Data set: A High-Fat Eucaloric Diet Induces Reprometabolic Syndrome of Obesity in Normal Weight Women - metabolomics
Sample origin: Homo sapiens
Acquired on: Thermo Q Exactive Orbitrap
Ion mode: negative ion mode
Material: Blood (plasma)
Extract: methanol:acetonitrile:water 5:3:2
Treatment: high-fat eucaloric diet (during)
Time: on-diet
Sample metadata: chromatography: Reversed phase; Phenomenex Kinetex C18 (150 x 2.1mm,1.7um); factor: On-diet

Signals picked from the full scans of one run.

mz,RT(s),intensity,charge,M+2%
87.031,31,9.1e4,-,-
77.296,31,8.4e4,-,-
153.066,31,7.3e4,-,-
176.502,31,5.9e4,-,-
185.056,31,3.5e5,-,-
100.039,31,2.6e5,-,-
130.032,31,2.5e5,-,-
194.927,31,1.7e5,-,-
387.036,31,1.4e5,-,-
144.029,31,1.4e5,-,-
97.958,31,1.1e5,-,-
243.062,31,8.8e4,-,-
159.113,31,7.5e4,-,-
169.061,31,6.8e4,-,-
391.009,32,2.9e5,-,-
98.965,32,2.4e5,-,-
141.066,32,2.2e5,-,-
173.056,32,1.8e5,-,-
486.061,32,1.8e5,-,-
131.001,32,1.6e5,-,-
495.050,32,1.5e5,2,-
634.092,32,1.3e5,-,-
332.038,32,1.2e5,-,-
166.923,32,1.2e5,-,-
229.047,32,1.1e5,-,-
190.035,32,1.1e5,-,-
422.923,32,1.0e5,-,-
189.087,32,9.4e4,-,-
70.677,32,7.6e4,-,-
73.022,32,5.9e4,-,-
156.894,32,3.4e5,-,-
605.144,32,3.1e5,-,-
164.927,32,3.0e5,-,-
365.007,32,2.8e5,-,-
102.018,32,2.5e5,-,-
247.057,32,2.4e5,-,-
229.083,32,2.4e5,-,-
231.062,32,2.1e5,-,-
661.066,32,2.0e5,1,71
386.977,32,2.0e5,-,-
